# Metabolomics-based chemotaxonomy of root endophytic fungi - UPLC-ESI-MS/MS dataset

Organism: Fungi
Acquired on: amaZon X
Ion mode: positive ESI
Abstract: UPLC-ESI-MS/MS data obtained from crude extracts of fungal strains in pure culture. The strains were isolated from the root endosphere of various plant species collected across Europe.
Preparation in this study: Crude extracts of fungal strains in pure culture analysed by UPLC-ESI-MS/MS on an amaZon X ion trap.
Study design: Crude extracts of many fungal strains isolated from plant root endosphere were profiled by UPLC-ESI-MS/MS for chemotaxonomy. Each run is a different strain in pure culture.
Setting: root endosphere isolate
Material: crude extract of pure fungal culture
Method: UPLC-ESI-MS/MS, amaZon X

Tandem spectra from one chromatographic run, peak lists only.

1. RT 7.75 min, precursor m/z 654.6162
strong (>30%): 636.365 637.353 522.349
medium (5-30%): 439.288 409.294 411.324 326.212 428.273 541.413 329.184 617.305 311.156 638.344 421.311 410.205 540.339 412.242 523.394 618.387 477.327 394.236 216.127

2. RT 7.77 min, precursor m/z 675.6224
strong (>30%): 631.333 657.334 632.323 658.310
medium (5-30%): 585.297 629.357 613.358 639.323 647.400 633.269 479.275 586.269 603.349 659.299 640.252 630.354 614.368 528.339 494.363 604.382 611.361
weak (<5%): 556.186

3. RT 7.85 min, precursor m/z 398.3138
strong (>30%): 396.304
medium (5-30%): 157.085 327.272 166.171 382.328 383.342 366.090 380.185 171.141 381.332 164.075 159.144 379.190 141.069 336.157
weak (<5%): 142.102 364.131 253.138 255.212 378.075 150.107 368.108

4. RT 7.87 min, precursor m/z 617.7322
strong (>30%): 437.280 421.257 322.185 393.272 439.345
medium (5-30%): 438.288 323.158 422.234 209.161 409.251 599.289 600.202 599.026 394.219 294.096 355.199 580.978 181.145 419.281
weak (<5%): 455.343 503.128 555.011

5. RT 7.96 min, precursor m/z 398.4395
strong (>30%): 382.330 253.188 396.296 271.205 383.166 327.350 171.100 380.378 131.072 157.052 159.082 155.090
medium (5-30%): 197.056 366.025 254.303 208.991 380.080 126.164 328.274 142.078 368.347 365.084

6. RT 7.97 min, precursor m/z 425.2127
strong (>30%): 407.287 389.255 405.269
medium (5-30%): 408.275 390.262 406.279 337.177 261.141 355.218 165.132 379.243 363.298 243.145 387.229 215.114 397.238 299.226 323.169 381.280 305.268 267.111 339.239

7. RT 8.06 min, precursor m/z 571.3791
strong (>30%): 555.995 556.982 511.011
medium (5-30%): 539.025 512.022 541.012 557.974 539.994
weak (<5%): 513.029 542.018 528.028

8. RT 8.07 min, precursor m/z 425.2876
strong (>30%): 407.256 309.196
medium (5-30%): 389.287 405.270 408.270 339.199 337.231 310.175 297.221 299.185 323.227 283.183 295.243 406.275 265.191 351.251 390.246 381.269 275.175 311.199 247.155 327.192

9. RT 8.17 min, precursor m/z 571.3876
strong (>30%): 556.003 557.001 511.020
medium (5-30%): 539.016 512.018 540.952 558.009 539.992
weak (<5%): 513.069 497.009 528.065 542.000

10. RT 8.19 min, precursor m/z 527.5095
strong (>30%): 467.327 449.254 381.212 423.237 431.228 297.148
medium (5-30%): 363.182 345.173 452.278 303.138 432.288 450.342 293.223 267.172 382.217 379.279 337.192 468.305 225.108 361.192 365.184 509.204

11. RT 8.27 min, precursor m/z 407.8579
strong (>30%): 389.248 391.305 265.163 390.248
medium (5-30%): 371.296 283.153 311.148 323.163 293.184 351.199 337.181 325.258 373.311 271.153 231.150 297.206 269.046 285.199 281.195 309.070 299.204 133.093

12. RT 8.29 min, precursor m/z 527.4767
strong (>30%): 509.221 467.268 449.284 431.249 305.134 491.193 508.291 511.225 381.301 510.211
medium (5-30%): 345.142 451.240 469.300 383.219 466.350 433.292 268.117 450.299 432.189 413.321 307.194 311.290

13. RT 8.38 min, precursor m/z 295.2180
strong (>30%): 277.204 275.201
medium (5-30%): 248.067 193.150 191.130 135.173 163.076 260.164 259.055 276.167 278.199 278.031 150.953 161.121 199.114 195.105
weak (<5%): 235.177 219.116 133.074 149.166 153.107 223.118

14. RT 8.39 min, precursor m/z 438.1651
strong (>30%): 419.302 421.248 420.278
medium (5-30%): 418.339 401.337 403.262 297.194 353.240 274.081 409.327 402.357 283.254 355.216 393.245 325.229 363.225 267.181 295.174 400.310 313.194 285.215 239.216

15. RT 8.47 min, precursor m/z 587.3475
strong (>30%): 331.005 554.986 527.010
medium (5-30%): 555.947 303.022 527.992 332.021 313.003 285.042 314.002
weak (<5%): 523.003 303.998 529.011 556.996 333.055 524.011 512.974 559.016 511.008 570.968

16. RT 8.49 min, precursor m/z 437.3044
strong (>30%): 419.310 417.277 274.043 353.230 420.244 418.292
medium (5-30%): 401.294 354.177 379.260 351.157 313.170 317.160 283.227 335.238 421.125 325.117 295.150 311.123 359.264 281.158 399.233 321.246

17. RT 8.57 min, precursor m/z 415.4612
strong (>30%): 119.125 295.083
medium (5-30%): 120.123 133.091 397.183 127.046 398.138 277.026 247.030 384.158
weak (<5%): 279.059 151.087 145.074 277.168 258.779 251.149 259.120 395.411 117.022 187.149

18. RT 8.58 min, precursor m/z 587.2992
strong (>30%): 331.019 554.967 527.009
medium (5-30%): 556.002 527.953 302.997 568.239 332.032 571.050 285.017 530.950 557.020 540.149 522.931 304.064 569.296 312.966 567.408
weak (<5%): 314.054 371.161 559.020 322.045

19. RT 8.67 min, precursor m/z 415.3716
strong (>30%): 119.126 295.059
medium (5-30%): 397.176 277.070 133.114 398.112 395.287 127.049 279.105 120.104 396.052 396.287 247.076 377.362
weak (<5%): 151.052 370.200 378.282 259.058 382.090 384.130 343.179 317.178

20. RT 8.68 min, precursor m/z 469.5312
strong (>30%): 451.293 433.278 453.301 452.285
medium (5-30%): 387.208 450.292 385.196 435.253 415.319 255.156 409.260 434.239 197.134 369.248 313.235 441.318 179.169 353.203 341.215 299.191 303.198 405.354

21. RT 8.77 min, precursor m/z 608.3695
strong (>30%): 393.295 411.297 295.205
medium (5-30%): 412.275 394.289 395.409 410.299 375.270 285.162 589.287 267.274
weak (<5%): 590.284 396.312 309.192 296.176 281.234

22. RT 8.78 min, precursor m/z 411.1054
strong (>30%): 393.280 391.268 394.283 392.271
medium (5-30%): 281.230 375.274 267.242 339.190 285.119 325.218 293.160 309.255 376.336 271.204 373.271 269.178 251.139 381.350 340.227 241.103 311.114 295.183

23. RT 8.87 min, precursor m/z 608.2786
strong (>30%): 589.284 411.322 393.292 495.139
medium (5-30%): 409.292 295.193 547.212 590.277 412.316 394.278 590.055 293.978 431.308 285.157 529.219 410.246 509.259 527.337 367.125 449.330 395.317 435.152

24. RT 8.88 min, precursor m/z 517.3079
strong (>30%): 401.189 499.249 419.350 402.266 437.288
medium (5-30%): 420.278 439.325 500.288 438.266 415.136 349.202 321.225 377.153 498.279 363.194 473.219 436.284 429.230 457.252 497.325 305.234 440.313

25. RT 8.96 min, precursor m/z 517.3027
strong (>30%): 419.335 499.243 435.329 401.210 323.223 437.328 417.274
medium (5-30%): 498.382 391.165 455.319 377.153 500.278 265.213 459.233 497.324 436.335 402.261 420.309 439.350 307.223 283.237 456.304

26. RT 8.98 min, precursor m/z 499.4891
strong (>30%): 401.285 481.236 420.365 419.301 439.326 455.267 438.339 421.318 482.317 265.182 305.273 402.274 403.222 480.287
medium (5-30%): 443.199 389.172 463.269 307.242 437.326 415.206 209.101 456.341

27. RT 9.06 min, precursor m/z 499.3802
strong (>30%): 401.299 419.307 443.186 402.329 265.199 439.295
medium (5-30%): 420.304 305.179 387.180 444.225 421.269 481.283 403.285 307.171 375.105 479.286 209.117 363.108 279.257 389.223 482.280 345.244

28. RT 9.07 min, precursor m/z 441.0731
strong (>30%): 421.276 423.296 422.352 407.259
medium (5-30%): 357.151 355.268 405.226 403.317 424.249 356.244 358.147 325.219 337.185 269.210 339.219 285.193 395.306 299.190 314.138 261.101 406.170 267.207

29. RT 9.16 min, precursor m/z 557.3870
strong (>30%): 539.066 525.076 526.051 540.005
medium (5-30%): 527.034 541.037 513.113
weak (<5%): 514.060

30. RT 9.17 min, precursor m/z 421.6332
strong (>30%): 267.140 403.255 249.148 405.264
medium (5-30%): 265.169 404.246 387.183 268.100 250.188 385.231 402.242 309.183 297.124 247.075 227.134 402.947 333.212 299.166 337.264 365.314 203.199 293.212

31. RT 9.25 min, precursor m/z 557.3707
strong (>30%): 539.031 525.037 526.033 540.017
medium (5-30%): 527.029 540.974 513.066
weak (<5%): 511.041 528.048

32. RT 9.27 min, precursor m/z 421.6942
strong (>30%): 403.277 267.153 402.328
medium (5-30%): 404.273 337.242 365.222 279.179 265.174 249.164 405.224 351.202 325.216 339.237 297.210 253.153 241.203 247.185 309.251 255.166 277.176 361.246 324.182

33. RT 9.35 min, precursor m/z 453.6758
strong (>30%): 435.280 417.314 371.189
medium (5-30%): 436.307 337.212 365.206 437.284 418.267 313.225 323.234 299.230 325.206 287.181 311.174 399.345 353.230 301.194 295.202 277.227 283.125 327.166 339.214

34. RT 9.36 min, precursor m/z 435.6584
strong (>30%): 417.287
medium (5-30%): 418.251 399.310 311.233 265.170 365.259 419.265 305.245 400.285 379.302 351.246 325.254 337.184 307.253 323.248 293.233 313.183 375.271 405.243 333.218 335.250 309.164

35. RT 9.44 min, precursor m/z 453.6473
strong (>30%): 435.308 417.289
medium (5-30%): 436.318 365.247 329.203 418.284 383.245 283.166 311.150 437.250 337.201 323.223 313.220 399.338 299.208 281.199 325.265 341.194 327.223 391.298 379.276 397.228

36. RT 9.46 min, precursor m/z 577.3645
strong (>30%): 517.241 419.295 393.149 535.273 518.220
medium (5-30%): 421.190 516.260 447.136 295.175 394.121 420.338 437.330 283.210 536.250 407.156 433.205
weak (<5%): 379.124 499.212 420.083 299.160 297.205 434.130

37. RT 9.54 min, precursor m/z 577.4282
strong (>30%): 517.251 295.201 419.333
medium (5-30%): 518.236 283.195 367.135 420.298 393.174 499.201 323.177 299.229 199.165
weak (<5%): 379.146 296.225 284.274 391.102 281.211 253.152 325.222 500.278 265.210 519.125

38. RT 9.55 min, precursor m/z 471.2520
strong (>30%): 453.308 454.316
medium (5-30%): 435.309 417.294 436.334 451.356 299.247
weak (<5%): 452.285 418.332 433.260 317.218 271.164 399.254 305.235 273.179 394.303 455.246 397.330 175.153 300.128 283.171 315.104

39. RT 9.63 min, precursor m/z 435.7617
strong (>30%): 417.309
medium (5-30%): 379.231 418.280 399.296 265.216 323.167 311.194 365.257 291.151 351.228 293.185 305.169 419.275 283.216 307.174 361.191 405.349 325.216 347.228 333.234 255.171 400.376

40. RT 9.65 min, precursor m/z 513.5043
strong (>30%): 495.284 435.331 453.309 311.222 417.309
medium (5-30%): 436.308 496.254 454.339 418.328 293.195 312.224 365.209 281.192 283.227 323.241 477.311 339.149
weak (<5%): 303.257 213.116 325.250 329.212 294.243

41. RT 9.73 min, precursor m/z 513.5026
strong (>30%): 435.297 495.302 453.305 417.291 311.206
medium (5-30%): 436.292 454.320 496.307 418.340 452.287 293.179 494.315 451.310 312.197 283.203 281.238 433.313 399.289 434.266 405.240 325.191 415.303

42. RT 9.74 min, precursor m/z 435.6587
strong (>30%): 417.294 419.272
medium (5-30%): 311.183 418.258 379.267 399.292 323.194 265.172 325.235 365.247 283.157 293.218 401.265 349.203 267.190 351.233 375.243 307.209 211.046 225.132 335.197 393.392

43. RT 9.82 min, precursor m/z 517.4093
strong (>30%): 419.326
medium (5-30%): 499.235 437.320 420.303 323.275 401.302 500.288 391.306 377.156 489.210 438.340 325.224 279.232 277.169 421.324 417.285 402.247 351.139 181.167 324.280 375.122 251.128

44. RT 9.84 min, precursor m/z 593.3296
strong (>30%): 533.233 495.313 435.267 417.243 534.192
medium (5-30%): 393.097 496.270 447.194 515.288 477.248 532.272 513.308 429.100 436.224 311.108 516.310 391.246 575.283 453.338 407.262 395.114 495.028

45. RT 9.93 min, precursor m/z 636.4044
strong (>30%): 439.325 421.336
medium (5-30%): 422.336 423.365 440.336 323.221 403.363 424.312 313.181
weak (<5%): 601.343 337.287 617.271 269.234 404.444 438.344 309.288 324.273 281.209 537.272 405.369 338.283 576.110

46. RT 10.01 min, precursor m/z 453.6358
strong (>30%): 355.257 187.142 212.154
medium (5-30%): 356.262 188.131 226.113 227.152 435.331 213.127 297.213 343.247 283.175 199.110 201.164 437.263 436.375 225.147 417.345 369.157 197.116
weak (<5%): 239.072 171.138

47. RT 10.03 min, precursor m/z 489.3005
strong (>30%): 409.288 391.262 433.168 373.303 351.106 363.107 392.273
medium (5-30%): 365.137 267.183 311.159 419.184 410.279 405.196 247.161 309.274 339.115 374.259 393.155 434.209 299.128 379.125 377.092

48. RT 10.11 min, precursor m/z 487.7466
strong (>30%): 389.321 407.332 390.283
medium (5-30%): 431.173 363.096 361.155 263.175 349.160 307.325 408.331 471.214 267.248 265.217 391.273 309.161 417.145 403.160 432.187 333.177 445.166 211.118 209.096

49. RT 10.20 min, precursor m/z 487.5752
strong (>30%): 389.322 407.314
medium (5-30%): 390.348 431.225 349.098 361.113 263.150 363.142 417.180 307.216 471.206 267.166 403.208 251.132 432.233 337.049 388.256 408.438 391.228 377.094 333.273 297.065

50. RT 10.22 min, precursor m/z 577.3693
strong (>30%): 517.261 518.219
medium (5-30%): 419.319 393.180
weak (<5%): 401.327 420.336 461.244 437.338

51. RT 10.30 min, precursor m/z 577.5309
strong (>30%): 517.278 518.267
medium (5-30%): 419.310 401.304
weak (<5%): 393.208 420.369 461.224 437.363 402.311

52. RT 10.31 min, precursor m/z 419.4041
strong (>30%): 401.299 319.231 363.234
medium (5-30%): 277.177 402.284 375.261 307.201 377.301 349.232 293.133 321.219 267.223 305.192 195.101 295.197 339.220 376.320 403.317 249.113 320.286 325.264 251.195

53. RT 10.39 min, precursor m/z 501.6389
strong (>30%): 403.306 421.317 445.208
medium (5-30%): 375.108 404.307 277.225 307.245 377.153 309.259 267.189 363.133 485.179 422.316 405.320 323.168 446.224 364.142 351.111 391.167 387.257 225.181 333.210

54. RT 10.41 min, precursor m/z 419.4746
strong (>30%): 401.307 305.203 265.205
medium (5-30%): 402.298 307.181 319.234 363.252 335.255 295.205 277.223 293.205 349.256 333.232 345.206 331.239 375.310 306.236 263.215 321.232 317.198 309.209 323.215

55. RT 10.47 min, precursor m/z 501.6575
strong (>30%): 403.302 421.333 404.314 307.235 445.202 363.139
medium (5-30%): 375.145 377.154 277.187 309.263 267.232 265.219 347.320 422.357 431.190 225.160 446.196 485.195 323.090 391.170 405.195 389.163

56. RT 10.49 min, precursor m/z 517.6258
strong (>30%): 437.335 419.272 401.284
medium (5-30%): 461.217 438.321 379.143 309.235 391.128 393.089 439.335 367.164 293.177 281.200 339.091 363.215 402.273 420.350 407.178 375.300 433.225 275.176 221.198

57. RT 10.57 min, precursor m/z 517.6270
strong (>30%): 437.342 419.285 438.290
medium (5-30%): 401.290 461.210 393.204 309.290 379.077 420.280 339.070 391.156 321.288 275.127 447.133 439.351 249.099 363.204 335.244 307.255 367.191 421.169 475.201

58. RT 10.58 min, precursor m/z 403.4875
strong (>30%): 277.177 307.222 360.320 388.317
medium (5-30%): 251.190 237.160 387.329 305.197 263.145 291.215 262.155 265.180 249.197 278.247 333.273 235.139 233.130 221.130 234.210 195.114 361.270 319.184

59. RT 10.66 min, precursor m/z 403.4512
strong (>30%): 277.168 307.238 388.275 387.254 251.156 360.270 237.135 305.204
medium (5-30%): 249.187 361.303 278.177 262.162 235.170 234.156 291.198 263.126 233.178 265.204 359.291 333.251 221.120 279.226

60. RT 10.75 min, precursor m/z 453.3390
strong (>30%): 435.308 423.307 417.317 405.311 424.259 291.156 397.244 418.335 315.162 267.191 399.285 261.207 359.285 333.254
medium (5-30%): 279.139 387.300 327.197 436.368 273.184 307.262 293.180 329.286
